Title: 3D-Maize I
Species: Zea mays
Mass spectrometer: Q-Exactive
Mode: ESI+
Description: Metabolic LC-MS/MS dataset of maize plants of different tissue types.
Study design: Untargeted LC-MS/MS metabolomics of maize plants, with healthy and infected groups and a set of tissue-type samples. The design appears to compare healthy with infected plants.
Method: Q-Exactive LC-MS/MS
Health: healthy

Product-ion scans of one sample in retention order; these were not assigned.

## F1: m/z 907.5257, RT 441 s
Masse 495.167 Int. 27, Masse 496.168 Int. 24, Masse 497.170 Int. 11, Masse 525.234 Int. 8, Masse 537.234 Int. 7, Masse 541.208 Int. 20, Masse 542.221 Int. 10, Masse 553.221 Int. 58, Masse 554.224 Int. 24, Masse 569.203 Int. 100, Masse 570.206 Int. 50, Masse 571.205 Int. 17, Masse 597.200 Int. 16, Masse 598.212 Int. 10, Masse 628.216 Int. 50, Masse 629.221 Int. 77, Masse 630.223 Int. 41, Masse 631.244 Int. 9

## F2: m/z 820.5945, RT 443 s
Masse 89.061 Int. 2, Masse 123.118 Int. 3, Masse 156.965 Int. 3, Masse 158.083 Int. 3, Masse 158.119 Int. 4, Masse 184.075 Int. 3, Masse 251.804 Int. 2, Masse 353.846 Int. 2, Masse 740.453 Int. 2, Masse 753.448 Int. 15, Masse 754.455 Int. 4, Masse 763.496 Int. 2, Masse 820.592 Int. 100

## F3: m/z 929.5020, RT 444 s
Masse 574.182 Int. 74, Masse 575.188 Int. 100, Masse 576.192 Int. 51, Masse 577.186 Int. 13, Masse 591.185 Int. 25, Masse 592.189 Int. 14, Masse 619.179 Int. 15, Masse 620.191 Int. 8, Masse 650.208 Int. 3, Masse 651.206 Int. 55, Masse 652.208 Int. 34, Masse 653.220 Int. 7, Masse 792.589 Int. 12, Masse 793.597 Int. 18, Masse 794.610 Int. 4

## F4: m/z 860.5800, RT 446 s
Masse 635.465 Int. 7, Masse 792.595 Int. 100, Masse 793.599 Int. 64, Masse 794.603 Int. 14

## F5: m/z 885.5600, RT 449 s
Masse 270.990 Int. 3, Masse 475.219 Int. 9, Masse 519.249 Int. 9, Masse 533.258 Int. 14, Masse 547.234 Int. 94, Masse 548.237 Int. 39, Masse 549.255 Int. 10, Masse 579.272 Int. 11, Masse 580.273 Int. 4, Masse 591.270 Int. 4, Masse 593.277 Int. 13, Masse 594.287 Int. 4, Masse 605.245 Int. 8, Masse 606.242 Int. 15, Masse 607.255 Int. 100, Masse 608.259 Int. 46, Masse 609.272 Int. 10, Masse 857.570 Int. 4

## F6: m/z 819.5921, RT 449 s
Masse 158.083 Int. 6, Masse 158.119 Int. 14, Masse 172.099 Int. 8, Masse 363.193 Int. 27, Masse 431.264 Int. 23, Masse 432.265 Int. 6, Masse 447.298 Int. 5, Masse 467.241 Int. 5, Masse 499.328 Int. 18, Masse 651.445 Int. 8, Masse 707.134 Int. 4, Masse 751.432 Int. 8, Masse 753.464 Int. 22, Masse 788.577 Int. 5, Masse 801.578 Int. 44, Masse 802.582 Int. 27, Masse 803.598 Int. 7, Masse 819.593 Int. 100

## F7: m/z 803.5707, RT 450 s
Masse 81.071 Int. 6, Masse 86.098 Int. 21, Masse 146.984 Int. 53, Masse 158.083 Int. 6, Masse 187.038 Int. 6, Masse 251.270 Int. 3, Masse 519.304 Int. 16, Masse 525.345 Int. 11, Masse 619.474 Int. 5, Masse 620.476 Int. 9, Masse 621.483 Int. 20, Masse 622.495 Int. 4, Masse 639.558 Int. 6, Masse 640.552 Int. 9, Masse 666.250 Int. 4, Masse 745.485 Int. 4, Masse 746.492 Int. 3, Masse 803.578 Int. 100

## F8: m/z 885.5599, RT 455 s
Masse 447.224 Int. 4, Masse 473.207 Int. 4, Masse 474.212 Int. 5, Masse 475.212 Int. 9, Masse 519.240 Int. 10, Masse 520.243 Int. 6, Masse 547.234 Int. 82, Masse 548.236 Int. 35, Masse 549.242 Int. 6, Masse 579.259 Int. 9, Masse 580.275 Int. 4, Masse 605.248 Int. 5, Masse 606.245 Int. 11, Masse 607.254 Int. 100, Masse 608.258 Int. 47, Masse 609.261 Int. 6, Masse 857.571 Int. 4, Masse 858.577 Int. 4

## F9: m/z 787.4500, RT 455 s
Masse 176.995 Int. 4, Masse 184.076 Int. 20, Masse 198.974 Int. 100, Masse 216.989 Int. 4, Masse 459.197 Int. 4, Masse 608.575 Int. 4, Masse 787.450 Int. 30

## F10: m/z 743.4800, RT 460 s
Masse 79.055 Int. 4, Masse 81.071 Int. 9, Masse 83.087 Int. 8, Masse 85.103 Int. 6, Masse 93.071 Int. 7, Masse 95.087 Int. 10, Masse 97.103 Int. 9, Masse 109.103 Int. 10, Masse 121.103 Int. 6, Masse 184.074 Int. 13, Masse 195.003 Int. 100, Masse 196.008 Int. 3, Masse 571.470 Int. 29, Masse 572.475 Int. 17, Masse 573.486 Int. 15, Masse 743.488 Int. 7

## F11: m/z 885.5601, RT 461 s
Masse 473.208 Int. 5, Masse 474.215 Int. 6, Masse 475.210 Int. 9, Masse 519.249 Int. 9, Masse 547.233 Int. 79, Masse 548.236 Int. 33, Masse 549.242 Int. 9, Masse 579.262 Int. 11, Masse 580.271 Int. 5, Masse 605.249 Int. 7, Masse 606.244 Int. 15, Masse 607.164 Int. 4, Masse 607.254 Int. 100, Masse 608.258 Int. 52, Masse 609.262 Int. 10, Masse 857.573 Int. 5

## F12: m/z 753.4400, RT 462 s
Masse 81.071 Int. 4, Masse 95.087 Int. 4, Masse 124.939 Int. 5, Masse 156.966 Int. 28, Masse 184.073 Int. 46, Masse 196.998 Int. 8, Masse 262.253 Int. 23, Masse 263.260 Int. 5, Masse 323.195 Int. 18, Masse 324.202 Int. 4, Masse 325.211 Int. 20, Masse 451.232 Int. 9, Masse 453.247 Int. 12, Masse 473.208 Int. 19, Masse 474.219 Int. 3, Masse 475.220 Int. 19, Masse 643.465 Int. 11, Masse 753.444 Int. 100

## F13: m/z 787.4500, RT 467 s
Masse 86.097 Int. 10, Masse 125.000 Int. 5, Masse 184.073 Int. 100, Masse 185.077 Int. 11, Masse 186.078 Int. 5, Masse 198.974 Int. 58, Masse 216.984 Int. 3, Masse 787.449 Int. 16

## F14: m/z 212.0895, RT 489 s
Masse 83.023 Int. 10, Masse 84.955 Int. 5, Masse 84.960 Int. 5, Masse 88.076 Int. 46, Masse 96.127 Int. 5, Masse 113.964 Int. 8, Masse 130.086 Int. 100, Masse 131.082 Int. 5, Masse 144.067 Int. 8, Masse 149.942 Int. 6, Masse 155.977 Int. 10, Masse 188.926 Int. 18, Masse 193.932 Int. 10, Masse 212.093 Int. 53

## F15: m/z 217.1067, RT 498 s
Masse 83.050 Int. 12, Masse 86.061 Int. 5, Masse 87.045 Int. 17, Masse 101.061 Int. 12, Masse 111.046 Int. 42, Masse 129.056 Int. 13, Masse 155.070 Int. 85, Masse 156.075 Int. 6, Masse 157.028 Int. 13, Masse 158.081 Int. 33, Masse 172.955 Int. 14, Masse 173.083 Int. 46, Masse 193.949 Int. 7, Masse 194.943 Int. 100, Masse 195.947 Int. 13, Masse 199.099 Int. 5, Masse 212.957 Int. 6, Masse 217.106 Int. 81

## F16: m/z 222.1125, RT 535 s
Masse 113.965 Int. 18, Masse 114.949 Int. 4, Masse 119.049 Int. 26, Masse 131.976 Int. 5, Masse 132.961 Int. 16, Masse 135.045 Int. 7, Masse 137.966 Int. 12, Masse 141.961 Int. 10, Masse 155.975 Int. 100, Masse 156.985 Int. 36, Masse 159.947 Int. 5, Masse 159.971 Int. 14, Masse 163.041 Int. 13, Masse 174.993 Int. 20, Masse 177.956 Int. 67, Masse 178.125 Int. 19, Masse 200.972 Int. 67, Masse 222.116 Int. 53

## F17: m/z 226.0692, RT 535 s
Masse 86.061 Int. 5, Masse 90.977 Int. 33, Masse 128.952 Int. 4, Masse 158.081 Int. 100, Masse 158.966 Int. 4, Masse 159.087 Int. 9, Masse 163.940 Int. 16, Masse 181.953 Int. 12, Masse 184.971 Int. 4, Masse 186.957 Int. 4, Masse 203.941 Int. 8, Masse 208.947 Int. 3
